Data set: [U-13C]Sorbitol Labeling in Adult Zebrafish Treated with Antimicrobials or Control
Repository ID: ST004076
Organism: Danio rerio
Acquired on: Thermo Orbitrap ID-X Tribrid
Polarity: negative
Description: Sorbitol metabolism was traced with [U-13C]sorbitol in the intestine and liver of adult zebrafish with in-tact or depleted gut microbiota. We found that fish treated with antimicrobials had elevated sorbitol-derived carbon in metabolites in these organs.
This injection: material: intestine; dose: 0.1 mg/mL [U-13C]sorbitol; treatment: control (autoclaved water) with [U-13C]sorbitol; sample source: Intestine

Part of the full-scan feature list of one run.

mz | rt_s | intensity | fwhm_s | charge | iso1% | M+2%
160.993 | 803 | 6.2e3 | 13 | - | - | -
490.858 | 803 | 6.2e3 | 9 | - | - | -
252.490 | 803 | 5.5e3 | 6 | - | - | -
210.963 | 803 | 4.6e3 | 7 | - | - | -
550.879 | 803 | 4.1e3 | 7 | - | - | -
450.923 | 803 | 6.5e4 | 7 | 1 | 10 | 22
78.959 | 803 | 5.7e4 | 3 | - | - | -
158.970 | 803 | 2.9e4 | 16 | - | - | -
312.933 | 803 | 1.5e4 | 8 | - | - | -
548.900 | 803 | 1.2e4 | 8 | 1 | 12 | 33
212.957 | 803 | 7.2e3 | 9 | - | - | -
408.912 | 804 | 3.5e4 | 9 | 1 | 10 | 22
159.965 | 804 | 7.5e3 | 8 | - | - | -
314.980 | 804 | 4.9e3 | 9 | - | - | -
311.938 | 804 | 4.5e3 | 8 | - | - | -
454.900 | 804 | 4.0e3 | 3 | - | - | -
446.823 | 804 | 9.3e3 | 7 | - | - | -
212.906 | 804 | 8.4e3 | 6 | - | - | -
173.423 | 804 | 7.7e3 | 12 | - | - | -
255.235 | 804 | 6.4e3 | 10 | - | - | -
96.970 | 804 | 4.5e3 | 12 | - | - | -
506.845 | 805 | 3.8e4 | 7 | 1 | 9 | -
176.962 | 805 | 9.4e3 | 4 | - | - | -
452.902 | 805 | 6.7e3 | 11 | - | - | -
256.949 | 805 | 6.3e3 | 2 | - | - | -
394.879 | 805 | 5.4e3 | 8 | - | - | -
97.977 | 805 | 5.1e3 | 6 | - | - | -
159.966 | 805 | 4.4e3 | 15 | - | - | -
410.865 | 805 | 2.5e4 | 7 | - | - | -
196.940 | 805 | 1.1e4 | 3 | - | - | -
120.039 | 805 | 6.6e3 | 6 | - | - | -
604.822 | 805 | 6.1e3 | 6 | - | - | -
201.027 | 805 | 5.1e3 | 8 | - | - | -
544.801 | 805 | 9.3e3 | 8 | - | - | -
157.998 | 805 | 8.7e3 | 9 | - | - | -
112.986 | 806 | 1.5e4 | 3 | - | - | -
132.946 | 806 | 8.6e3 | 8 | - | - | -
97.977 | 806 | 5.1e3 | 5 | - | - | -
134.943 | 806 | 4.5e3 | 3 | - | - | -
214.919 | 806 | 4.2e3 | 4 | - | - | -
78.959 | 806 | 9.8e4 | 8 | - | - | -
311.893 | 806 | 1.2e4 | 9 | - | - | -
354.925 | 806 | 7.0e3 | 8 | - | - | -
390.875 | 806 | 5.5e3 | 8 | - | - | -
320.919 | 806 | 4.5e3 | 9 | - | - | -
564.764 | 806 | 4.4e3 | 4 | - | - | -
158.994 | 807 | 6.8e4 | 9 | - | - | -
508.843 | 807 | 1.2e4 | 7 | - | - | -
256.947 | 807 | 1.0e4 | 15 | - | - | -
348.846 | 807 | 5.3e3 | 9 | - | - | -
286.845 | 807 | 4.3e3 | 6 | - | - | -
426.833 | 807 | 7.1e4 | 7 | 1 | 2 | 13
184.987 | 807 | 1.6e4 | 5 | - | - | -
562.766 | 807 | 1.2e4 | 6 | - | - | -
222.941 | 807 | 1.2e4 | 6 | - | - | -
273.937 | 807 | 5.2e3 | 6 | - | - | -
132.947 | 807 | 4.0e3 | 4 | - | - | -
388.878 | 808 | 9.1e4 | 9 | 1 | 3 | -
184.986 | 808 | 2.7e4 | 8 | - | - | -
466.787 | 808 | 9.3e3 | 6 | - | - | -
464.789 | 808 | 4.3e4 | 8 | - | - | -
175.960 | 808 | 3.6e4 | 14 | - | - | -
308.901 | 808 | 5.8e3 | 5 | - | - | -
213.918 | 809 | 4.4e3 | 9 | - | - | -
350.922 | 809 | 1.2e5 | 10 | 1 | 2 | -
158.996 | 809 | 9.1e3 | 7 | - | - | -
214.917 | 809 | 8.5e3 | 7 | - | - | -
392.938 | 810 | 8.0e3 | 9 | - | - | -
157.950 | 810 | 4.9e3 | 18 | - | - | -
159.993 | 810 | 6.2e3 | 5 | - | - | -
156.941 | 810 | 4.7e3 | 11 | - | - | -
386.792 | 810 | 4.4e3 | 5 | - | - | -
348.836 | 811 | 8.5e3 | 6 | - | - | -
332.872 | 811 | 5.6e3 | 7 | - | - | -
492.868 | 811 | 4.0e3 | 6 | - | - | -
232.895 | 811 | 3.9e3 | 5 | - | - | -
194.939 | 811 | 8.8e3 | 6 | - | - | -
330.870 | 811 | 8.3e3 | 5 | - | - | -
232.893 | 811 | 7.6e3 | 7 | - | - | -
546.793 | 811 | 6.9e3 | 4 | - | - | -
294.960 | 812 | 1.9e4 | 8 | - | - | -
310.882 | 812 | 1.5e4 | 10 | - | - | -
434.949 | 812 | 1.4e4 | 8 | - | - | -
99.007 | 812 | 5.8e3 | 3 | - | - | -
292.914 | 812 | 4.1e3 | 6 | - | - | -
174.961 | 812 | 8.7e4 | 10 | - | - | -
392.894 | 812 | 5.7e4 | 7 | 1 | 5 | 12
336.972 | 812 | 5.5e4 | 7 | 1 | 7 | -
174.952 | 812 | 4.9e4 | 3 | - | - | -
194.937 | 812 | 1.6e4 | 7 | - | - | -
490.871 | 812 | 1.4e4 | 8 | - | - | -
310.880 | 812 | 1.3e4 | 10 | - | - | -
98.956 | 812 | 8.0e3 | 10 | - | - | -
98.957 | 812 | 5.1e3 | 5 | - | - | -
376.907 | 812 | 4.6e3 | 6 | - | - | -
448.815 | 813 | 2.1e4 | 6 | - | - | -
430.850 | 813 | 6.0e3 | 6 | - | - | -
272.924 | 813 | 2.1e4 | 9 | - | - | -
272.926 | 813 | 1.4e4 | 6 | - | - | -
314.896 | 813 | 8.7e3 | 4 | - | - | -
